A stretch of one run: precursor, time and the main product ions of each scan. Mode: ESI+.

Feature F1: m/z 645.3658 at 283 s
mass/charge, Intensity
287.1649, 100
305.1761, 63
233.1165, 49
288.1694, 14
234.1212, 9
306.1801, 8
231.1042, 6
323.1891, 5
251.1280, 5
203.1059, 4
287.1230, 4
245.1176, 3
105.0672, 2
324.1956, 2
173.1043, 2
229.1239, 2
195.0813, 2
251.0708, 2

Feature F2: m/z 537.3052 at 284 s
mass/charge, Intensity
241.1216, 100
91.0533, 44
242.1267, 26
181.0989, 13
150.0677, 11
254.1293, 11
253.1354, 11
193.1040, 9
137.0594, 7
469.2370, 6
152.9501, 6
117.0717, 5
308.1878, 5
309.1757, 5
381.0981, 5
149.0596, 5
217.1246, 5
105.0710, 4

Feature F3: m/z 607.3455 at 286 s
mass/charge, Intensity
253.1208, 100
105.0692, 74
533.2676, 55
493.2363, 33
607.3436, 27
241.1212, 24
175.0731, 19
91.0541, 15
494.2437, 10
254.1203, 10
265.1166, 10
239.1100, 9
372.1617, 8
534.2766, 8
266.1286, 8
161.0586, 7
305.1602, 7
250.0957, 7

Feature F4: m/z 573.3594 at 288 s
mass/charge, Intensity
241.1230, 100
91.0541, 29
203.1063, 17
242.1272, 15
137.0616, 10
277.1815, 9
259.1713, 6
205.1192, 5
149.0617, 3
119.0501, 3
150.0680, 3
181.1012, 2
92.0572, 2
113.0604, 2
159.1158, 2
206.1223, 2
105.0671, 2
188.0831, 2

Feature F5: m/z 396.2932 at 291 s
mass/charge, Intensity
396.2915, 100
328.2276, 41
313.2006, 7
312.2015, 6
299.1888, 5
284.1662, 5
329.2304, 5
285.1714, 5
328.1819, 4
256.1331, 4
298.1906, 4
270.1472, 4
274.1764, 4
172.0863, 3
190.1220, 3
269.1423, 2
299.1447, 2
175.1037, 2

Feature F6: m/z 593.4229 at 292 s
mass/charge, Intensity
261.1855, 100
205.1226, 89
187.1100, 22
149.0602, 20
206.1271, 15
277.1793, 15
159.1153, 13
262.1884, 12
203.1071, 11
121.0648, 10
123.0430, 9
163.0759, 7
177.1284, 6
259.1696, 6
278.1826, 5
135.0426, 5
150.0630, 5
121.1023, 4

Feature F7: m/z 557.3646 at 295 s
mass/charge, Intensity
261.1856, 100
253.1245, 65
193.1221, 40
205.1213, 17
309.1840, 14
241.1217, 12
123.1168, 11
137.0592, 11
159.1137, 10
117.0710, 8
223.1167, 8
167.0863, 8
81.0708, 7
95.0513, 6
254.1260, 6
149.0640, 6
262.1879, 5
233.1577, 5

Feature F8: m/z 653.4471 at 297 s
mass/charge, Intensity
341.2141, 100
219.1024, 25
342.2169, 16
261.1498, 6
220.1068, 6
273.1489, 6
285.1506, 4
233.1196, 4
207.1056, 3
109.1020, 2
189.0939, 2
201.0894, 2
187.0782, 1
191.0811, 1
93.0721, 1
121.1009, 1
255.1546, 1
214.1085, 1

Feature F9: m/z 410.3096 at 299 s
mass/charge, Intensity
410.3129, 100
342.2453, 52
270.1507, 16
343.2548, 10
326.2384, 10
271.1566, 7
286.1761, 6
174.0984, 6
228.1087, 6
119.0814, 5
327.2271, 5
340.2458, 5
146.0878, 5
214.0837, 5
301.2049, 5
377.3500, 4
109.0307, 4
94.0744, 4

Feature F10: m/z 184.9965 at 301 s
mass/charge, Intensity
153.9601, 100
155.9562, 21
169.9652, 16
138.9160, 14
156.9553, 12
182.9489, 12
121.9347, 12
134.0001, 11
129.9151, 11
157.9552, 11
170.9618, 9
106.9811, 9
140.9533, 8
152.9256, 8
167.9428, 8
139.9248, 7
170.1797, 7
136.9115, 7

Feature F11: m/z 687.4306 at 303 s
mass/charge, Intensity
437.3107, 100
687.4307, 74
135.1176, 37
343.2314, 32
315.1988, 31
221.1197, 30
438.3121, 29
315.2313, 29
107.0853, 25
357.2437, 14
341.2059, 12
109.1023, 12
287.1615, 11
259.1724, 11
607.3633, 11
229.0837, 11
286.1570, 10
219.1039, 10

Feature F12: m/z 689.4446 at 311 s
mass/charge, Intensity
135.1165, 100
107.0858, 35
93.0698, 26
689.4522, 25
555.3353, 21
673.4518, 20
671.4434, 13
611.4120, 12
653.4249, 11
672.4307, 10
95.0800, 8
119.0859, 7
81.0693, 7
435.2887, 6
299.2083, 6
591.3853, 6
501.3212, 6
517.3287, 5

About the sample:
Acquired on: Maxis II HD Bruker q-TOF
Material: (3R,4S)-3,4,5-trihydroxy-3,4-dihydro-2H-naphthalen-1-one
Run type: standard
Project: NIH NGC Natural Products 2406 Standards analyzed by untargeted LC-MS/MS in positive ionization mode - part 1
